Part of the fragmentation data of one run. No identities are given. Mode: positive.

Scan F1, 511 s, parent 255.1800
85.0650 647
105.0713 248
107.0861 175
109.1011 159
119.0857 381
121.1021 175
135.1162 231
159.1159 999
161.1315 797
201.1650 320

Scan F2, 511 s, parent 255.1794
85.0649 616
95.0851 212
105.0704 250
107.0857 153
119.0852 376
121.1002 184
135.1153 191
159.1160 999
161.1320 822
201.1654 268

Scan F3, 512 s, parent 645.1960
81.0706 232
121.0986 128
149.0958 888
150.0977 122
167.1059 578
293.1368 234
311.1477 213
317.0636 999
318.0696 133
329.1561 288

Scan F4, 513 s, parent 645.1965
81.0695 279
121.1024 90
149.0953 851
150.0990 102
167.1068 639
293.1384 172
311.1478 269
317.0658 999
318.0690 140
329.1582 365

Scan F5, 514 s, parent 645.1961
81.0696 350
121.1000 111
149.0954 922
150.1006 91
167.1068 677
293.1360 178
311.1480 219
317.0657 999
318.0667 176
329.1578 286

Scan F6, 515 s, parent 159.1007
79.0540 168
91.0540 406
105.0687 999
115.0549 179
117.0704 377
119.0852 465
129.0685 959
130.0752 295
131.0858 470
144.0938 316

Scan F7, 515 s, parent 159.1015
91.0545 426
105.0696 999
115.0567 235
117.0696 228
119.0863 256
129.0694 526
130.0774 363
131.0834 340
143.0838 141
144.0961 323

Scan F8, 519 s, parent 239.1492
85.0642 647
93.0694 685
95.0856 498
105.0703 504
107.0847 659
119.0849 963
121.0988 564
133.1001 490
159.1145 999
161.1322 740

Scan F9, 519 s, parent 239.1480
81.0691 708
93.0695 679
95.0847 679
105.0686 826
119.0853 955
121.1022 711
133.1011 671
135.1173 769
159.1183 999
161.1331 712

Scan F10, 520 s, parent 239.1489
93.0701 708
95.0851 657
105.0700 633
107.0864 767
109.1005 569
119.0851 999
133.1016 549
159.1172 943
161.1331 572
175.1472 918

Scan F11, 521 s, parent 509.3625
161.1338 161
162.1338 47
177.1266 47
191.1795 47
201.1644 123
219.1740 999
220.1748 210
237.1836 961
238.1840 154
255.1927 116

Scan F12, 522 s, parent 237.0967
81.0695 437
93.0695 565
95.0845 505
105.0695 519
107.0859 588
119.0850 624
133.1013 461
135.1155 479
145.1006 592
159.1170 999

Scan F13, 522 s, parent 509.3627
159.1113 72
161.1302 108
201.1624 69
219.1733 610
220.1791 127
237.1846 999
238.1881 109
255.1945 84

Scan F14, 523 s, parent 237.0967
93.0694 564
95.0852 564
105.0702 578
107.0849 681
119.0858 590
121.1013 434
133.1015 421
145.1007 627
159.1165 999
161.1326 528

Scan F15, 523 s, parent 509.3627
161.1315 77
201.1599 80
219.1755 746
220.1771 111
237.1842 999
238.1860 124
255.1945 152

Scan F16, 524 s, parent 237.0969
93.0686 576
95.0855 653
105.0700 684
107.0849 632
119.0848 593
133.1007 545
145.1013 671
159.1171 999
175.1474 554
201.1627 573

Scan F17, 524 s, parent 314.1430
121.1003 70
131.0816 115
133.1035 60
149.0963 139
159.0785 203
177.0908 999
178.0943 131
195.0987 402
196.1033 61
237.1091 49

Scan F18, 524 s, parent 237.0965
93.0692 666
95.0852 536
105.0694 489
107.0856 577
119.0864 477
133.1015 497
145.1007 789
159.1157 999
161.1313 562
177.1645 446

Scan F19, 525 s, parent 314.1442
121.1015 92
127.1068 70
131.0882 88
133.0978 57
149.0980 204
159.0802 141
177.0887 999
178.0931 136
195.1010 483
196.1141 98

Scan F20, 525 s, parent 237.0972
93.0713 560
95.0863 358
105.0710 427
107.0847 490
119.0857 424
121.1003 347
135.1155 332
145.1001 414
159.1145 999
161.1311 480

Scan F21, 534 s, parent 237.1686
69.0332 940
81.0685 311
93.0691 989
107.0849 659
109.1010 664
111.0800 455
121.1004 242
123.1167 254
135.0802 240
135.1154 999

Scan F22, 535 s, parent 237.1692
69.0330 999
81.0687 410
93.0695 963
107.0849 519
109.1012 611
111.0798 313
123.1162 500
135.0806 291
135.1160 855
219.1735 305

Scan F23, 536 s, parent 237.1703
69.0333 999
93.0701 888
107.0852 416
109.1010 486
111.0798 402
123.1171 453
135.0796 370
135.1171 821
149.0952 348
163.1111 397

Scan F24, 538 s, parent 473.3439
135.0821 48
163.1088 55
219.1748 445
220.1775 87
237.1850 999
238.1889 152

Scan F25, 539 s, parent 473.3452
163.1098 42
219.1725 602
220.1811 84
237.1845 999
238.1884 213

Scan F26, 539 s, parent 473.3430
163.1131 43
219.1737 546
220.1747 112
237.1849 999
238.1857 115

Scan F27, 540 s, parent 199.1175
79.0540 999
81.0688 829
83.0490 776
91.0566 170
93.0695 595
95.0853 267
97.0653 383
107.0836 610
125.0595 411
135.1157 447

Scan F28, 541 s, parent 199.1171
79.0542 999
81.0698 764
83.0485 718
93.0696 557
95.0848 387
97.0646 321
107.0478 210
107.0845 577
125.0588 310
135.1169 375

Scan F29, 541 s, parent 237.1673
81.0696 322
93.0694 311
107.0850 245
111.0804 443
123.1170 476
135.0814 279
149.0953 999
163.1111 830
204.1511 263
219.1743 643

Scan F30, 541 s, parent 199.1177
79.0536 999
81.0693 660
83.0484 805
91.0538 176
93.0692 547
95.0847 248
97.0641 486
107.0851 454
125.0599 334
135.1158 285

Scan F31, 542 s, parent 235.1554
93.0688 398
107.0853 413
111.0794 518
121.1027 390
123.1167 602
135.1186 447
149.0966 999
161.0967 779
163.1113 909
219.1741 923

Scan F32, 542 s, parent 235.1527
81.0697 517
93.0712 361
107.0855 423
111.0803 484
123.1153 510
149.0961 999
161.0958 408
161.1273 331
163.1109 567
219.1747 610

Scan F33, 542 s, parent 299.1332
79.0514 80
83.0484 999
93.0702 55
109.0671 113
121.0612 103
131.0878 61
133.1059 68
171.1086 87
199.1189 73
221.1131 70

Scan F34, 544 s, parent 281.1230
83.0487 999
105.0693 350
106.0716 41
133.0647 148
135.0811 40
151.0736 49
161.0606 280
163.0775 65
179.0679 54
189.1260 41

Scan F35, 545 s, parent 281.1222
83.0488 999
84.0516 63
105.0700 459
133.0648 208
161.0581 348
162.0640 41
163.0753 84
171.1169 54
179.0712 55
189.1258 59

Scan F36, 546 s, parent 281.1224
83.0487 999
84.0512 56
105.0698 363
133.0635 184
161.0589 372
162.0613 45
163.0736 71
171.1166 55
179.0701 80

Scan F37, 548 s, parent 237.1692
81.0696 203
93.0699 216
107.0860 225
111.0799 402
121.1007 193
123.1163 513
149.0951 999
163.1105 296
204.1504 229
219.1738 561

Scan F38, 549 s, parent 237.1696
81.0706 234
107.0849 232
111.0803 392
123.1164 559
135.1169 186
149.0952 999
161.1320 225
163.1111 238
204.1511 190
219.1735 422

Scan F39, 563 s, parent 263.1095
83.0097 65
83.0491 999
84.0539 72
91.0540 63
105.0717 65
107.0821 105
111.0058 225
135.0784 95
159.0763 59
216.1417 166

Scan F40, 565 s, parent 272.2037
71.0507 227
85.0662 166
105.0703 120
107.0871 255
125.0955 633
127.1115 133
143.1063 999
144.1102 142
145.1038 198
219.1681 162

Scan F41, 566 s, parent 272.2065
71.0507 339
83.0832 158
85.0646 244
95.0837 144
97.1003 145
105.0693 227
107.0847 227
125.0946 479
143.1048 999
145.1011 420

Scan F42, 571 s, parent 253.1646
71.0485 745
81.0705 193
85.0653 254
105.0671 170
107.0868 448
125.0974 999
135.0800 192
143.1059 793
147.1156 379
161.0965 490

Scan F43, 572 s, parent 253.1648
71.0484 368
81.0668 128
83.0855 126
85.0647 254
105.0697 214
107.0850 815
119.0836 124
125.0962 999
143.1062 640
147.1148 444

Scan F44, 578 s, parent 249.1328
79.0529 201
81.0687 93
83.0492 629
91.0544 135
95.0123 999
96.0159 90
119.0831 170
129.0693 135
147.0799 887
148.0811 190

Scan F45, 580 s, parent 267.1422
81.0704 73
83.0484 66
95.0126 351
97.0658 68
119.0832 119
125.0594 129
129.0706 70
147.0805 999
148.0836 95
193.0848 92

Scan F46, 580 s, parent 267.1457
81.0687 104
83.0485 102
93.0684 52
95.0115 412
119.0843 116
125.0626 109
129.0707 123
147.0793 999
148.0814 108
193.0858 82

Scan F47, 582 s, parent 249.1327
81.0701 99
83.0482 526
91.0535 187
93.0694 88
95.0138 999
119.0844 200
121.0974 139
129.0711 109
147.0786 625
175.0730 78

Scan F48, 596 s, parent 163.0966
77.0370 56
79.0546 116
91.0523 108
107.0488 999
107.0938 113
108.0488 51
117.0725 53
147.0897 43

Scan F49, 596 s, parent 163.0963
77.0367 119
79.0551 70
107.0497 999
108.0518 111
135.0792 62

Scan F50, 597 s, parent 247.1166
83.0482 999
84.0499 88
105.0694 42
123.0811 42
131.0830 56
133.0628 55
157.0947 45
161.0592 127
213.0851 46
231.1006 228

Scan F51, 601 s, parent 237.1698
97.0649 157
111.0795 495
135.0801 137
147.1160 166
163.1125 146
189.1276 222
204.1502 582
205.1553 106
219.1750 999
220.1783 163

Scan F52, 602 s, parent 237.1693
97.0648 193
109.1011 104
111.0801 481
135.0802 105
147.1165 136
163.1124 193
189.1269 250
204.1496 631
219.1747 999
220.1788 171

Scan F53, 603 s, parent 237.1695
97.0647 181
111.0806 464
135.0819 101
147.1156 132
163.1111 182
189.1282 255
204.1506 582
205.1521 142
219.1730 999
220.1797 140

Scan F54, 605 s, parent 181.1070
79.0540 62
82.9558 56
91.0537 57
92.0578 62
93.0690 138
105.0683 116
107.0849 177
125.0585 999
126.0651 85
145.1038 105

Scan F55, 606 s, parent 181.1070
77.0375 62
79.0526 77
91.0542 65
93.0716 135
105.0674 49
107.0862 115
121.0997 74
125.0592 999
126.0623 60
135.1166 48

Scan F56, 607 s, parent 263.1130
83.0498 999
91.0559 127
95.0114 138
105.0710 130
111.0422 151
135.0806 304
147.0792 155
171.1175 168
189.1193 140
217.1221 156

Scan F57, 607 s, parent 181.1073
77.0389 64
79.0542 62
91.0532 83
93.0699 165
105.0694 59
107.0858 159
119.0843 53
121.1041 50
125.0593 999
126.0631 63

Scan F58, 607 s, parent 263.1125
83.0485 999
105.0697 129
111.0433 124
131.0847 122
135.0805 160
159.0812 147
171.1186 173
173.1347 145
199.1086 126
217.1222 216

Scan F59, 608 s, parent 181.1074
68.9981 45
77.0390 72
79.0534 78
91.0536 84
93.0695 174
105.0692 57
107.0857 124
121.1004 57
125.0598 999
126.0629 72

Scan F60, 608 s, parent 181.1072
68.9958 65
77.0376 71
79.0535 77
91.0536 64
93.0698 142
105.0703 69
107.0846 128
121.0992 61
125.0590 999
126.0616 72

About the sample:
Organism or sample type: Eremophila maitlandii
Mass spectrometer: micrOTOF-Q II
Sample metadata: phylogenetic clade: h10; material: leaf extract; setting: eremean
Data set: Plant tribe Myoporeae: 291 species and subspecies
